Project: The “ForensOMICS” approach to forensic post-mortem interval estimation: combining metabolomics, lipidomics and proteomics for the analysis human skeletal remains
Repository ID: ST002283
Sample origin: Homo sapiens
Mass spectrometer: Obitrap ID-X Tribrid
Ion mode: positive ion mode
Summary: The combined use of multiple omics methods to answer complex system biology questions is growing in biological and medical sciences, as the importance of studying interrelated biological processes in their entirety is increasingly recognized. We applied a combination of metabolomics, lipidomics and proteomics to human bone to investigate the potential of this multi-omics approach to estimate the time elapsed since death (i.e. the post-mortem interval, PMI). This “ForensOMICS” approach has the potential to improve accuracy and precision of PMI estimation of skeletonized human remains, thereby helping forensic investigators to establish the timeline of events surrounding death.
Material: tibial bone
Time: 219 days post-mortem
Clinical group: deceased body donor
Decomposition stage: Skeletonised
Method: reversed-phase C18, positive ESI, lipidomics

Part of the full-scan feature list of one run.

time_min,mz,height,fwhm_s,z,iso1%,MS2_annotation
5.14,733.5828,1.1e6,9,-,-,
5.16,750.6088,1.7e6,9,1,48,
5.22,850.2491,8.3e5,6,1,77,
5.29,675.5427,2.0e6,6,1,49,SM 32:1;O2; C37H75N2O6P [M+H]+
5.29,979.7152,8.3e5,5,1,48,
5.38,766.6392,2.9e6,6,1,46,
5.38,721.5828,1.0e6,6,1,39,
5.40,738.6094,8.5e5,6,1,52,
5.41,792.6558,6.3e6,8,1,54,
5.41,764.6247,2.9e6,8,1,50,
5.41,747.5985,1.6e6,8,1,54,
5.41,701.5583,9.6e5,8,1,32,SM 34:2;O2; C39H77N2O6P [M+H]+
5.48,705.5530,1.2e6,6,1,46,
5.52,429.3726,1.2e6,6,1,31,C29H49O2+
5.56,476.4097,5.7e6,6,1,35,
5.57,431.3518,2.7e7,6,1,32,C28H47O3+
5.57,453.3339,1.0e6,6,1,25,C28H46NaO3+
5.69,393.3156,5.0e6,6,1,30,
5.69,422.3843,1.3e6,8,-,-,
5.78,662.4748,9.8e5,7,1,38,
5.81,688.4896,8.8e5,6,-,-,
5.86,689.5584,2.4e6,6,1,49,
5.99,538.5188,1.1e6,6,1,33,C34H68NO3+
6.04,719.5689,2.5e6,5,1,42,C39H79N2O7P [M+H]+
6.05,792.6562,1.0e6,5,1,62,
6.22,546.4874,3.6e6,6,1,34,C35H64NO3+
6.28,588.5090,7.8e6,6,1,39,
6.28,806.6714,6.9e6,5,1,55,
6.28,778.6403,2.9e6,8,1,53,
6.28,761.6139,1.6e6,7,1,49,
6.28,549.9170,1.6e6,128,-,-,
6.28,594.4446,1.1e6,81,-,-,
6.31,447.3832,2.0e6,6,1,31,C29H51O3+
6.35,728.5661,1.4e6,6,1,52,
6.35,992.7431,9.0e5,6,-,-,
6.35,712.5072,8.6e5,11,-,-,
6.35,664.4905,8.5e5,5,1,36,PE 30:0; C35H70NO8P [M+H]+
6.36,896.6284,1.7e6,6,1,56,
6.36,655.5247,9.3e5,5,-,-,C37H71N2O7+
6.41,703.5741,3.0e7,7,-,-,
6.41,705.5804,3.0e6,7,1,18,
6.42,725.5561,1.4e6,5,1,47,
6.44,704.5774,1.2e7,7,-,-,
6.51,820.6872,9.6e6,6,1,52,
6.51,792.6561,5.1e6,6,1,51,
6.51,775.6298,2.6e6,6,1,49,
6.51,758.5683,1.4e6,7,1,54,C42H81NO8P+
6.54,1194.8155,1.3e7,6,1,87,
6.54,1199.7704,8.3e5,7,-,-,
6.55,625.5506,1.3e6,6,1,41,
6.55,729.5900,8.4e5,8,1,44,C41H82N2O6P+
6.63,527.4020,2.3e6,107,-,-,
6.63,378.3582,1.3e6,6,-,-,
6.63,548.7272,1.2e6,7,-,-,
6.63,563.4026,1.0e6,28,-,-,
6.63,408.3686,9.3e5,8,-,-,
6.66,566.4773,1.1e6,5,1,35,
6.74,777.5429,1.4e6,14,1,46,
6.74,513.3867,8.8e5,49,2,61,
6.75,791.5584,3.0e6,14,-,-,
6.75,510.4876,2.4e6,6,1,28,Cer 32:1;O2; C32H63NO3 [M+H]+
6.75,688.5196,1.9e6,11,-,-,
6.75,726.5231,1.8e6,22,-,-,
6.75,492.4774,1.5e6,6,1,25,C32H62NO2+
6.75,858.0989,1.4e6,8,-,-,
6.75,814.5748,1.1e6,10,1,14,
6.75,1080.7955,1.0e6,4,1,67,
6.75,510.4361,1.0e6,4,-,-,
6.75,784.5837,9.8e5,5,1,47,
6.75,535.9015,9.2e5,24,-,-,
6.75,756.5333,9.1e5,16,-,-,
6.75,880.1122,8.8e5,6,-,-,
6.75,772.6130,8.7e5,8,1,52,
6.79,690.5038,2.4e6,6,1,39,
6.81,733.5172,2.2e6,105,-,-,
6.81,556.5291,8.3e5,6,1,36,C34H70NO4+
6.82,705.5897,3.7e6,6,1,40,C39H82N2O6P+
6.82,631.4954,2.7e6,3,1,33,
6.82,652.4484,1.7e6,5,1,52,
6.82,586.4379,1.2e6,5,1,34,
6.82,563.0680,8.9e5,77,-,-,
6.85,716.5205,2.1e6,6,1,52,
6.85,910.6441,1.9e6,6,1,58,
6.86,536.5032,8.9e5,5,1,34,C34H66NO3+
6.87,625.5505,1.3e6,6,1,43,
6.88,707.5689,1.3e6,6,1,48,C38H79N2O7P [M+H]+
6.89,563.5500,9.7e5,6,1,35,
6.93,536.1648,2.9e6,6,1,47,
6.93,717.5899,2.0e6,6,1,48,SM 35:1;O2; C40H81N2O6P [M+H]+
6.93,429.3726,1.2e6,6,1,35,C29H49O2+
6.97,546.4300,9.6e5,6,1,42,C37H56NO2+
6.98,710.5922,3.0e6,6,1,44,
7.02,948.7181,1.1e6,3,-,-,
7.03,704.0085,4.3e6,39,1,12,
7.03,681.9954,3.8e6,40,-,-,
7.03,571.4280,3.7e6,52,1,21,
7.03,748.0344,3.4e6,51,1,21,
7.03,615.9560,3.1e6,79,-,-,
7.03,689.4911,2.9e6,8,-,-,
7.03,770.0475,2.8e6,33,-,-,
7.03,549.4153,2.7e6,71,1,27,
7.03,711.5043,2.4e6,89,-,-,
7.03,792.0605,2.2e6,17,2,58,
7.03,813.5718,2.1e6,5,-,-,
7.03,660.4840,1.7e6,127,1,9,
7.03,601.9406,1.6e6,13,-,-,
7.03,638.4707,1.5e6,84,-,-,
7.03,579.9273,1.5e6,11,-,-,
7.03,505.3897,1.4e6,83,2,57,
7.03,836.0862,1.4e6,9,1,30,
7.03,736.6079,1.3e6,6,1,71,
7.03,646.4683,9.4e5,35,-,-,
7.03,800.0582,9.3e5,5,2,67,
7.03,1036.7701,9.1e5,3,-,-,
7.03,879.6107,8.8e5,2,-,-,
7.03,577.7434,8.3e5,9,-,-,
7.06,381.3268,8.6e5,6,1,27,
7.09,589.5659,1.4e6,6,1,37,C38H73N2O2+
7.13,658.5974,2.5e6,5,1,47,
7.13,621.5420,8.8e5,5,1,44,
7.16,429.3727,1.4e6,6,1,27,C29H49O2+
7.16,546.4302,1.3e6,5,1,38,
7.16,703.4691,9.4e5,5,1,35,
7.17,590.4748,9.4e5,4,1,38,
7.18,568.4928,2.2e6,5,1,42,C34H66NO5+
7.18,556.5292,8.8e5,8,1,34,C34H70NO4+
7.18,772.5836,8.8e5,7,-,-,C43H83NO8P+
7.22,662.4997,3.0e6,6,1,42,
7.22,615.5814,1.2e6,5,1,43,
7.22,860.6649,8.4e5,14,-,-,
7.25,724.6078,2.0e6,7,1,41,
7.26,524.5033,2.4e6,6,1,41,C33H65NO3 [M+H]+
7.26,506.4928,1.5e6,6,1,37,C33H64NO2+
7.26,546.4853,9.7e5,6,1,33,
7.31,536.5032,1.1e6,5,1,42,
7.31,554.5136,9.8e5,6,1,40,C34H67NO4 [M+H]+
7.32,870.6045,1.0e6,5,1,49,PI 35:0; C44H85O13P [M+NH4]+
7.33,668.4814,8.8e5,37,-,-,
7.36,734.5682,1.0e6,6,1,52,
7.37,904.6913,1.2e6,9,-,-,
7.37,1124.8220,9.4e5,9,1,62,
7.38,799.5560,1.2e6,20,-,-,
7.38,518.4926,9.2e5,5,1,38,C34H65NO3 [M+H-H2O]+
7.40,548.3928,8.9e5,9,-,-,
7.41,760.5837,1.3e7,6,1,46,PC 34:1; C42H82NO8P [M+H]+
7.41,786.5993,1.2e7,11,1,47,C44H85NO8P+
7.41,704.5155,2.5e6,8,1,46,
7.43,731.6053,5.6e6,6,1,37,SM 36:1;O2; C41H83N2O6P [M+H]+
7.46,776.5740,1.2e6,12,1,32,
7.50,527.9040,1.2e6,90,-,-,
7.51,483.3759,8.5e5,22,-,-,
7.53,757.6204,8.8e5,3,1,48,SM 38:2;O2; C43H85N2O6P [M+H]+
7.59,666.5427,8.7e5,5,1,38,
7.60,721.6445,2.3e6,6,1,53,
7.64,1073.3061,9.1e5,5,1,61,
7.65,676.5148,8.9e5,5,1,49,
7.67,718.5368,2.9e6,6,1,49,
7.67,744.5526,2.5e6,6,1,44,
7.67,691.5736,2.4e6,6,1,40,
7.67,709.6080,2.1e6,5,1,44,
7.71,774.5994,1.7e6,6,1,56,
7.71,565.5658,1.4e6,4,1,43,C36H73N2O2+
7.71,820.6000,8.3e5,4,1,36,
7.73,538.5187,3.1e7,4,1,39,
7.73,520.5083,1.8e7,4,1,37,C34H66NO2+
7.73,560.5004,6.9e6,5,1,33,
7.73,857.5973,1.3e6,12,-,-,
7.73,583.5763,1.2e6,4,1,33,
7.73,1098.0111,9.3e5,4,1,84,
7.74,594.5084,3.1e6,4,1,42,
7.74,610.1832,2.6e6,5,1,46,
7.76,566.4770,1.4e6,4,1,39,
7.78,786.5996,1.3e6,7,1,54,C44H85NO8P+
7.83,591.5815,1.6e6,5,1,37,
7.83,636.6393,9.2e5,5,1,42,
7.84,738.6234,2.2e6,4,1,56,
7.84,564.5341,1.3e6,5,1,54,Cer 36:2;O2; C36H69NO3 [M+H]+
7.89,708.5104,1.4e8,9,1,50,
7.89,737.5452,2.8e6,9,-,-,
7.89,584.5602,1.1e6,4,1,35,C36H73NO4 [M+H]+
7.89,751.5528,1.1e6,9,-,-,
7.89,721.5060,8.9e5,9,-,-,
7.90,685.4344,1.0e7,8,1,49,
7.90,707.4923,2.2e6,9,-,-,
7.91,663.5195,1.5e6,6,-,-,
7.91,663.3998,9.8e5,7,-,-,
7.92,680.4790,1.9e8,6,1,48,
7.92,706.4948,1.8e6,6,-,-,
7.94,663.4531,2.4e8,6,1,46,
7.94,736.5420,5.0e6,8,-,-,
7.94,711.5188,2.5e6,8,-,-,
7.94,731.4902,1.3e6,8,-,-,
7.94,773.5367,2.2e6,7,1,59,
7.94,722.5257,1.8e6,10,1,54,
7.94,687.4408,1.2e6,8,-,-,
7.99,774.5996,3.4e6,6,1,47,
8.01,800.6152,7.5e6,6,1,52,C45H86NO8P [M+H]+
8.03,641.5710,8.5e5,5,1,55,
8.04,686.6282,3.8e6,5,1,48,
8.04,540.5346,2.6e6,5,1,37,
